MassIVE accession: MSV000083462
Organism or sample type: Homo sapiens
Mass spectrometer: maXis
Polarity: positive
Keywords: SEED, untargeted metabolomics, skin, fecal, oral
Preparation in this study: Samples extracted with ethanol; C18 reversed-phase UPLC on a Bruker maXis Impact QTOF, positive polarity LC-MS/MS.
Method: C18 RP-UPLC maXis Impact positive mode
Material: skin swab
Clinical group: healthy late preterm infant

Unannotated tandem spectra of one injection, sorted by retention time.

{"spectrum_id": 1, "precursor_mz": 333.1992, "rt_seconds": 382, "data": [[105.032, 254], [105.064, 25], [106.035, 29], [149.057, 999], [150.060, 130], [197.010, 25], [215.023, 56], [331.187, 41], [333.203, 44]]}

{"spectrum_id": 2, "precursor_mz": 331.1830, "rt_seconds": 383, "data": [[95.082, 30], [97.102, 27], [105.032, 228], [106.035, 47], [119.048, 123], [149.057, 999], [150.060, 229], [163.072, 90], [215.018, 26], [331.182, 92]]}

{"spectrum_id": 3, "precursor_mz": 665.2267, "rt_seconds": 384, "data": [[247.079, 70], [335.215, 51], [337.100, 792], [337.227, 32], [338.103, 214], [339.109, 44], [351.115, 999], [352.120, 229], [353.200, 73], [365.135, 31], [367.176, 88], [371.209, 115], [372.213, 41], [389.213, 60], [622.024, 68], [662.380, 56], [663.280, 36], [663.422, 173]]}

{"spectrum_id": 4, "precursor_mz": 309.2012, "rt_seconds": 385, "data": [[107.087, 49], [117.069, 40], [121.101, 31], [123.042, 139], [129.068, 36], [149.060, 59], [151.111, 54], [164.102, 44], [165.055, 31], [165.088, 999], [166.092, 131], [177.126, 51], [179.102, 169], [180.105, 35], [192.134, 63], [193.118, 451], [205.159, 36], [245.190, 38]]}

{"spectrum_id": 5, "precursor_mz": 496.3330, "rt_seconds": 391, "data": [[104.105, 210], [105.111, 38], [124.999, 101], [184.070, 999], [185.073, 78], [258.107, 23], [313.265, 37], [478.328, 45], [496.331, 173]]}

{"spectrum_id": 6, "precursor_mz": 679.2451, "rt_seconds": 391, "data": [[149.059, 24], [335.215, 26], [337.100, 831], [338.105, 158], [365.132, 999], [365.261, 35], [366.134, 239], [367.135, 50], [677.360, 21], [677.398, 38]]}

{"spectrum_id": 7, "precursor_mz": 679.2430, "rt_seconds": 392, "data": [[335.218, 30], [337.100, 999], [337.231, 22], [338.103, 193], [339.106, 29], [365.131, 699], [366.135, 163], [367.137, 24]]}

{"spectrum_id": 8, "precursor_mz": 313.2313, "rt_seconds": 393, "data": [[105.032, 370], [125.058, 21], [149.057, 999], [150.060, 52], [311.191, 27], [313.229, 144]]}

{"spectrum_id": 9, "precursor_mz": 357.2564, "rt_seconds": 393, "data": [[105.032, 330], [106.034, 23], [163.073, 321], [355.281, 16], [357.257, 999]]}

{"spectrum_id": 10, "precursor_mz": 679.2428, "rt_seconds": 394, "data": [[335.216, 24], [337.100, 999], [338.103, 190], [339.105, 23], [365.131, 613], [366.135, 136]]}

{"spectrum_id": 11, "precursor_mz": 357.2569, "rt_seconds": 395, "data": [[105.032, 714], [106.036, 71], [149.056, 69], [163.072, 757], [197.013, 37], [215.014, 42], [355.276, 75], [357.255, 999]]}

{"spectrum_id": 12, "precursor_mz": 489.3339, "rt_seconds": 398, "data": [[105.033, 83], [401.163, 37], [419.177, 89], [420.173, 42], [437.184, 88], [487.250, 53], [487.318, 87], [489.333, 999]]}

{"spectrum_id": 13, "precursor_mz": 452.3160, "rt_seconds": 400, "data": [[105.032, 323], [124.079, 234], [145.120, 245], [155.069, 999], [157.077, 214], [163.131, 433], [173.079, 203], [217.105, 248], [295.068, 659], [405.155, 296], [449.248, 376]]}

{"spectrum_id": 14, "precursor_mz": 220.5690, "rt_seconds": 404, "data": [[56.967, 83], [77.038, 92], [95.048, 171], [105.033, 999], [106.037, 62], [116.997, 78], [135.116, 40], [150.981, 262], [160.989, 137], [168.993, 93], [178.997, 374], [184.001, 41], [197.007, 658], [202.015, 40], [212.981, 46], [215.019, 888]]}

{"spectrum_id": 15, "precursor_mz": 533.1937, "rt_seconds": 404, "data": [[105.032, 844], [106.035, 66], [163.072, 999], [164.076, 130], [179.000, 57], [197.010, 102], [215.019, 141], [301.104, 360], [362.122, 939], [363.124, 129], [381.095, 155], [399.106, 612], [400.111, 134], [503.131, 921], [504.135, 302], [505.138, 59], [521.141, 321], [522.145, 88]]}

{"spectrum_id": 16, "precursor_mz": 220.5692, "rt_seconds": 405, "data": [[77.037, 81], [95.049, 145], [105.033, 936], [106.035, 55], [116.998, 74], [150.981, 301], [160.986, 125], [163.104, 47], [168.990, 119], [178.999, 326], [197.009, 900], [215.019, 999], [216.025, 79]]}

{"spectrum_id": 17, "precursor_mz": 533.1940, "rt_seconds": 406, "data": [[105.032, 735], [149.057, 113], [163.073, 999], [164.077, 142], [197.008, 74], [215.019, 118], [301.106, 319], [319.045, 76], [362.122, 874], [363.126, 129], [381.097, 144], [399.106, 540], [400.112, 134], [503.132, 977], [504.136, 317], [505.137, 52], [521.141, 275], [522.145, 95]]}

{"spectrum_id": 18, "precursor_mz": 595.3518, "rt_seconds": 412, "data": [[89.060, 58], [121.063, 39], [124.081, 48], [133.085, 143], [144.075, 65], [165.091, 25], [166.089, 48], [177.112, 87], [188.103, 29], [247.204, 65], [291.231, 49], [407.202, 59], [451.228, 80], [495.256, 67], [539.280, 25], [593.340, 340], [593.675, 304], [595.346, 999]]}

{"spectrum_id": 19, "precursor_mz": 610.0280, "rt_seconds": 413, "data": [[89.060, 67], [121.063, 49], [124.081, 36], [133.084, 115], [144.076, 94], [166.088, 38], [177.111, 77], [247.203, 84], [267.155, 46], [291.228, 50], [365.134, 47], [407.204, 71], [451.232, 69], [495.258, 58], [606.425, 79], [608.017, 356], [608.350, 331], [610.022, 999]]}

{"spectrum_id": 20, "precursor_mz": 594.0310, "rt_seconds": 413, "data": [[89.059, 405], [121.065, 369], [124.082, 201], [133.086, 999], [144.077, 363], [147.080, 201], [166.089, 278], [177.110, 472], [188.101, 198], [221.135, 206], [247.203, 408], [248.209, 163], [291.230, 355], [407.205, 307], [451.229, 273], [495.248, 215], [591.393, 178], [592.341, 278]]}

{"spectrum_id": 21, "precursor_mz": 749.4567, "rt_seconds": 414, "data": [[89.061, 37], [121.066, 24], [124.081, 25], [133.086, 116], [144.077, 32], [147.081, 16], [166.091, 32], [177.113, 42], [210.118, 22], [247.206, 66], [291.232, 40], [407.205, 32], [451.232, 21], [495.257, 20], [746.445, 59], [746.947, 60], [747.468, 31], [749.453, 999]]}

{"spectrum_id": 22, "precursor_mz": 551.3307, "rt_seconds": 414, "data": [[89.061, 86], [102.068, 65], [121.065, 84], [124.082, 52], [133.086, 189], [144.077, 73], [166.089, 66], [177.111, 78], [247.208, 112], [251.080, 43], [291.233, 61], [363.181, 43], [407.206, 71], [451.233, 79], [495.259, 75], [549.318, 616], [549.653, 605], [551.326, 999]]}

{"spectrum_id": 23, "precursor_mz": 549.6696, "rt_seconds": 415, "data": [[89.061, 527], [121.065, 602], [133.086, 999], [144.078, 494], [147.082, 340], [149.097, 235], [165.093, 359], [166.092, 313], [177.112, 879], [188.106, 218], [247.206, 651], [291.230, 272], [407.204, 520], [451.236, 580], [495.256, 352], [539.288, 237], [546.371, 207], [547.381, 870]]}

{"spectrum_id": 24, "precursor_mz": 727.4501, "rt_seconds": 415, "data": [[89.062, 39], [121.066, 20], [133.087, 76], [144.079, 25], [165.091, 13], [166.092, 26], [177.115, 38], [188.105, 12], [210.120, 13], [247.209, 58], [291.236, 40], [407.210, 19], [451.236, 20], [495.264, 14], [724.438, 49], [724.942, 48], [725.447, 31], [727.445, 999]]}

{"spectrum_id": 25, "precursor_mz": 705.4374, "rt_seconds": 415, "data": [[89.062, 21], [133.088, 52], [163.077, 21], [177.114, 27], [247.209, 34], [291.234, 25], [365.141, 999], [366.144, 187], [702.423, 44], [702.923, 35], [705.432, 772]]}

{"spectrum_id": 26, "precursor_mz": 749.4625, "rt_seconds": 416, "data": [[89.061, 31], [121.066, 16], [133.087, 63], [144.079, 23], [165.093, 15], [166.093, 23], [177.114, 43], [188.105, 17], [221.140, 13], [247.208, 38], [291.236, 33], [407.208, 19], [451.237, 22], [495.265, 17], [746.452, 53], [746.955, 43], [747.458, 26], [749.458, 999]]}

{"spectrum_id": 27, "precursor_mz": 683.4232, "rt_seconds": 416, "data": [[89.062, 20], [121.066, 18], [133.088, 58], [144.079, 22], [166.092, 20], [177.115, 36], [247.209, 42], [291.234, 26], [337.109, 21], [338.111, 21], [365.141, 58], [366.146, 77], [407.210, 18], [451.236, 17], [680.409, 64], [680.911, 43], [681.415, 27], [683.419, 999]]}

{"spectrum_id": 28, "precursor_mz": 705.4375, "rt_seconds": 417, "data": [[89.061, 22], [121.066, 18], [133.088, 53], [144.079, 27], [166.092, 14], [177.116, 30], [221.140, 11], [247.210, 36], [291.235, 31], [337.210, 15], [365.141, 132], [366.147, 23], [407.211, 20], [451.241, 18], [702.428, 45], [702.928, 35], [703.427, 28], [705.434, 999]]}

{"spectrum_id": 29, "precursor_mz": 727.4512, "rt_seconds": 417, "data": [[89.062, 33], [121.066, 14], [133.088, 62], [144.080, 21], [149.099, 10], [155.100, 10], [166.093, 26], [177.114, 28], [188.103, 11], [247.210, 34], [291.235, 33], [407.211, 24], [451.237, 24], [495.267, 11], [724.438, 46], [724.943, 33], [725.451, 27], [727.447, 999]]}

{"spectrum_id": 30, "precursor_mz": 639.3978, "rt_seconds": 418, "data": [[89.062, 18], [102.070, 9], [121.067, 23], [124.084, 9], [133.088, 45], [144.078, 20], [165.093, 13], [166.093, 16], [177.114, 26], [247.209, 41], [291.237, 18], [407.210, 14], [451.236, 13], [495.265, 17], [636.384, 73], [636.885, 57], [637.386, 26], [639.393, 999]]}

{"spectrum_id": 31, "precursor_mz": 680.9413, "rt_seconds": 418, "data": [[89.062, 148], [121.067, 109], [133.087, 395], [144.079, 125], [165.094, 77], [166.093, 91], [177.115, 189], [188.106, 75], [247.208, 231], [291.236, 162], [337.111, 439], [338.112, 108], [365.142, 999], [366.146, 186], [407.212, 88], [451.237, 104], [495.263, 57], [677.449, 65]]}

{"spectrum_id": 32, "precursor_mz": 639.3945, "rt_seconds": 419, "data": [[89.061, 28], [121.067, 18], [124.081, 9], [133.087, 47], [144.079, 24], [147.082, 10], [165.092, 13], [166.093, 13], [177.114, 32], [247.209, 33], [291.235, 26], [407.211, 12], [451.238, 17], [495.262, 15], [636.383, 69], [636.886, 43], [637.382, 23], [639.392, 999]]}

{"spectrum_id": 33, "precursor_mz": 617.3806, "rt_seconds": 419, "data": [[89.062, 19], [121.066, 20], [133.087, 43], [144.078, 18], [177.113, 18], [247.208, 28], [291.235, 20], [319.228, 29], [415.978, 18], [455.993, 21], [476.000, 26], [477.996, 40], [540.014, 110], [558.024, 40], [614.369, 86], [614.870, 44], [615.374, 26], [617.378, 999]]}

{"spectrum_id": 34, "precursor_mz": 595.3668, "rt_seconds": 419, "data": [[89.062, 24], [121.067, 22], [124.084, 10], [133.088, 36], [144.078, 24], [165.092, 12], [177.114, 25], [247.208, 44], [291.235, 16], [407.210, 17], [451.233, 11], [495.262, 12], [592.358, 86], [592.859, 48], [593.358, 34], [593.682, 13], [593.863, 10], [595.365, 999]]}

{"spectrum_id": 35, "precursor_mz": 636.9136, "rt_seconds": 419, "data": [[89.061, 163], [121.067, 203], [133.088, 404], [144.079, 194], [147.081, 133], [166.091, 123], [177.115, 217], [247.209, 323], [291.236, 262], [337.109, 999], [337.208, 338], [338.113, 302], [353.203, 131], [371.218, 176], [407.210, 147], [451.237, 170], [495.260, 137], [633.430, 221]]}

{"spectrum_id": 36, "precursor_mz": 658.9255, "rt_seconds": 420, "data": [[89.062, 200], [121.067, 118], [133.088, 394], [144.079, 192], [147.081, 66], [165.092, 141], [166.092, 103], [177.114, 279], [188.106, 102], [210.120, 78], [221.140, 85], [247.209, 286], [248.213, 73], [291.235, 202], [365.141, 999], [366.146, 111], [451.236, 150], [495.266, 119]]}

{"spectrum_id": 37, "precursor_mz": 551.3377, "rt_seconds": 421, "data": [[89.061, 20], [102.070, 15], [121.065, 27], [133.086, 40], [144.077, 16], [149.095, 10], [163.113, 11], [177.113, 22], [247.209, 31], [291.237, 17], [407.206, 14], [451.242, 15], [495.265, 13], [548.328, 91], [548.832, 64], [549.326, 61], [549.658, 29], [551.336, 999]]}

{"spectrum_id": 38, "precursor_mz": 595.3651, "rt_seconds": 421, "data": [[89.062, 19], [121.066, 20], [124.081, 12], [133.087, 36], [144.078, 26], [166.093, 17], [177.114, 25], [247.210, 25], [279.233, 13], [291.233, 12], [297.246, 20], [319.226, 17], [407.207, 16], [451.233, 18], [592.353, 75], [592.858, 50], [593.359, 36], [595.363, 999]]}

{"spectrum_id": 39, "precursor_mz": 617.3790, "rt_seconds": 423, "data": [[133.087, 26], [247.209, 25], [319.228, 999], [320.231, 201], [321.235, 22], [393.974, 20], [455.993, 25], [475.999, 30], [477.993, 49], [540.013, 132], [558.023, 52], [614.370, 47], [614.869, 28], [615.039, 21], [615.368, 25], [617.376, 697]]}

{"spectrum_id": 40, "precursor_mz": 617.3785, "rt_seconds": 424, "data": [[319.227, 999], [320.230, 210], [321.233, 26], [477.993, 27], [540.011, 81], [558.022, 30], [617.376, 260]]}

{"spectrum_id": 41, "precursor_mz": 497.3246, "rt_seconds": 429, "data": [[89.062, 54], [105.031, 14], [133.086, 61], [144.082, 17], [207.052, 18], [241.220, 38], [251.082, 20], [289.165, 15], [371.212, 15], [494.247, 16], [494.315, 135], [494.814, 93], [495.318, 89], [497.324, 999]]}

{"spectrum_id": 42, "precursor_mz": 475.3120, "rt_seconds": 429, "data": [[133.086, 33], [371.214, 22], [472.304, 121], [472.802, 76], [473.349, 999], [475.310, 606]]}

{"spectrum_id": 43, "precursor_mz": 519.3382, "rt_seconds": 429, "data": [[133.085, 38], [371.213, 21], [516.329, 140], [516.835, 84], [517.375, 879], [519.338, 999]]}

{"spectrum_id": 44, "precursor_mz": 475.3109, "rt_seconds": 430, "data": [[89.060, 32], [133.085, 38], [177.115, 33], [353.209, 28], [371.215, 27], [427.323, 28], [429.343, 26], [472.303, 130], [472.800, 167], [473.348, 999], [473.806, 28], [475.311, 956]]}

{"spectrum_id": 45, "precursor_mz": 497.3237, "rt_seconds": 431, "data": [[89.061, 28], [133.087, 42], [177.113, 24], [233.076, 14], [241.221, 21], [251.083, 15], [277.099, 10], [283.174, 11], [333.197, 10], [375.207, 11], [451.215, 10], [472.299, 16], [494.314, 133], [494.813, 64], [495.320, 50], [495.820, 26], [497.325, 999]]}

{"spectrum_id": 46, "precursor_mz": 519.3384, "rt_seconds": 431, "data": [[89.063, 20], [133.088, 17], [144.078, 12], [177.112, 24], [277.098, 13], [333.204, 17], [516.325, 119], [516.828, 65], [517.376, 576], [519.337, 999]]}

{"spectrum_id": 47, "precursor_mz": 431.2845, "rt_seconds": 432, "data": [[89.058, 26], [107.089, 24], [109.103, 23], [133.104, 25], [135.118, 21], [149.060, 24], [233.071, 34], [251.080, 49], [406.257, 26], [406.762, 22], [428.275, 267], [428.776, 213], [429.322, 999], [431.284, 399]]}

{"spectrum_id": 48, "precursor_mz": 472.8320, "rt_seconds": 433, "data": [[89.061, 620], [124.083, 330], [131.070, 422], [133.085, 999], [149.135, 341], [154.090, 525], [155.103, 415], [177.115, 573], [221.044, 301], [233.072, 367], [251.081, 400], [277.093, 367], [375.207, 345], [381.319, 327], [427.318, 760], [428.327, 459], [436.341, 345], [471.313, 646]]}

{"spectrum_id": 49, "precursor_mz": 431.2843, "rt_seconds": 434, "data": [[89.061, 42], [133.086, 37], [207.056, 27], [251.082, 37], [277.102, 33], [321.124, 26], [406.258, 32], [428.276, 221], [428.777, 280], [429.322, 999], [429.777, 23], [431.284, 392]]}

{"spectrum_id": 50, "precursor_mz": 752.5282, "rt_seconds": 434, "data": [[749.510, 27], [752.529, 999]]}

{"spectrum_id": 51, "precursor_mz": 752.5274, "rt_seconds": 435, "data": [[749.505, 18], [752.529, 999]]}

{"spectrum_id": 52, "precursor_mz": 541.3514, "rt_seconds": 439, "data": [[89.061, 56], [103.040, 15], [133.084, 52], [134.089, 19], [177.114, 46], [189.116, 11], [230.155, 16], [277.096, 12], [289.164, 17], [318.208, 13], [503.332, 29], [507.322, 11], [538.342, 137], [538.841, 52], [539.300, 12], [539.345, 49], [541.350, 999]]}

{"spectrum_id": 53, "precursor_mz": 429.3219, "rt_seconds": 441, "data": [[85.102, 5], [89.061, 13], [133.087, 12], [157.107, 6], [196.086, 8], [233.073, 6], [251.079, 10], [277.096, 9], [321.128, 8], [384.750, 6], [406.261, 5], [406.761, 5], [427.304, 6], [429.322, 999]]}

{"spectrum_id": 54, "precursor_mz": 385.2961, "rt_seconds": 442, "data": [[89.061, 12], [161.065, 15], [163.027, 10], [181.044, 11], [183.084, 11], [207.054, 29], [218.100, 10], [233.066, 20], [251.082, 66], [277.100, 45], [278.102, 14], [321.127, 26], [362.232, 28], [362.735, 17], [363.241, 11], [385.296, 999]]}

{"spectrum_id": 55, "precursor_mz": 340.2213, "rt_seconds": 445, "data": [[105.035, 198], [161.066, 145], [163.029, 115], [163.076, 190], [181.042, 58], [183.079, 51], [189.044, 115], [205.093, 72], [207.055, 201], [227.104, 59], [233.070, 153], [249.119, 55], [251.080, 292], [277.097, 155], [298.276, 65], [318.208, 179], [321.125, 69], [340.221, 999]]}

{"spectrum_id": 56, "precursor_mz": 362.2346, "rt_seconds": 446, "data": [[105.035, 52], [148.056, 44], [161.066, 85], [163.030, 32], [163.076, 30], [181.040, 73], [183.076, 86], [207.055, 176], [218.098, 39], [225.065, 67], [233.069, 102], [251.086, 149], [271.130, 64], [277.096, 141], [303.115, 44], [321.124, 63], [340.219, 137], [362.234, 999]]}

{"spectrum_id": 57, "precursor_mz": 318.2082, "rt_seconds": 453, "data": [[105.034, 116], [145.016, 105], [149.060, 279], [150.063, 323], [161.066, 180], [163.028, 67], [181.036, 106], [183.079, 123], [189.045, 118], [205.093, 80], [207.055, 303], [225.067, 120], [227.105, 136], [233.071, 189], [251.084, 367], [277.098, 193], [296.194, 196], [318.208, 999]]}

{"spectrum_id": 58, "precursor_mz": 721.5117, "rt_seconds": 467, "data": [[337.107, 11], [718.433, 12], [718.480, 19], [719.421, 17], [719.484, 20], [721.511, 999]]}

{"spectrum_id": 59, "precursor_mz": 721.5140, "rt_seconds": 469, "data": [[337.107, 31], [718.478, 17], [719.438, 36], [721.514, 999]]}

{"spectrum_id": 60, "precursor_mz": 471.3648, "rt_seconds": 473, "data": [[147.117, 52], [383.334, 58], [453.340, 111], [454.336, 29], [469.327, 46], [469.355, 51], [471.368, 999]]}

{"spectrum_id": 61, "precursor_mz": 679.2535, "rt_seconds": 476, "data": [[337.105, 423], [338.109, 116], [365.138, 999], [366.141, 213], [367.145, 26], [677.483, 507]]}

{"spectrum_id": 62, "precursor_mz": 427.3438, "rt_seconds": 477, "data": [[125.097, 55], [147.115, 59], [273.224, 49], [381.317, 296], [382.323, 106], [425.316, 77], [427.337, 999]]}

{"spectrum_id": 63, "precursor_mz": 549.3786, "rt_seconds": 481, "data": [[233.080, 40], [337.107, 147], [338.110, 56], [421.231, 19], [546.406, 408], [546.489, 22], [547.363, 107], [547.409, 124], [549.379, 999]]}

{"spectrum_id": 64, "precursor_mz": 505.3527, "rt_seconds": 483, "data": [[433.192, 24], [501.383, 27], [502.382, 725], [503.332, 50], [503.388, 244], [505.352, 999]]}

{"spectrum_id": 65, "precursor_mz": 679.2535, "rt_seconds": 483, "data": [[337.107, 505], [338.107, 91], [365.137, 999], [366.140, 238], [367.149, 31], [677.484, 532]]}

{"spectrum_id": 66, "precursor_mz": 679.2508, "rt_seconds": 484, "data": [[337.106, 540], [338.112, 113], [365.044, 22], [365.138, 999], [366.144, 203], [367.144, 46], [677.411, 35], [677.484, 456]]}

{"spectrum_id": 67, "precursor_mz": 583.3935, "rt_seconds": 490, "data": [[99.118, 31], [163.070, 30], [267.159, 43], [337.109, 55], [483.351, 47], [558.021, 32], [581.306, 33], [581.376, 47], [583.394, 999]]}

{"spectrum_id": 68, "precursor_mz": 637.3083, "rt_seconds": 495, "data": [[147.117, 79], [239.046, 45], [295.111, 23], [337.024, 256], [338.031, 30], [393.087, 375], [394.089, 43], [469.119, 45], [525.183, 324], [526.186, 94], [581.246, 999], [582.249, 341], [583.253, 75], [637.309, 378]]}

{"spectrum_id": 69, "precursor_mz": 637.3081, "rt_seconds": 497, "data": [[147.117, 83], [239.046, 49], [295.113, 22], [337.025, 330], [338.028, 32], [393.089, 459], [394.091, 65], [469.119, 60], [525.182, 342], [526.185, 88], [581.245, 999], [582.249, 372], [583.257, 55], [637.308, 352]]}

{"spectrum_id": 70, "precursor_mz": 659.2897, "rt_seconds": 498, "data": [[453.337, 27], [656.429, 28], [657.350, 30], [657.416, 34], [657.464, 164], [659.290, 999]]}

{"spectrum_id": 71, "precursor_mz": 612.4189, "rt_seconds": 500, "data": [[269.140, 40], [283.260, 35], [315.101, 33], [317.171, 39], [337.099, 27], [609.329, 31], [609.414, 41], [612.416, 999]]}

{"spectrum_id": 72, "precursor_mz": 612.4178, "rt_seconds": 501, "data": [[259.041, 24], [283.260, 30], [315.103, 32], [317.172, 51], [389.173, 35], [561.242, 25], [609.352, 37], [609.402, 61], [609.472, 24], [609.924, 33], [610.428, 23], [612.415, 999]]}

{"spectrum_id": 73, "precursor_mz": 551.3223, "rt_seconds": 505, "data": [[337.112, 63], [449.251, 80], [450.254, 56], [477.244, 119], [495.253, 50], [548.368, 36], [549.308, 52], [549.367, 39], [551.322, 999]]}

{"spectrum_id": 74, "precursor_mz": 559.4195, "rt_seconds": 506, "data": [[89.061, 24], [261.147, 25], [557.405, 28], [559.420, 999]]}
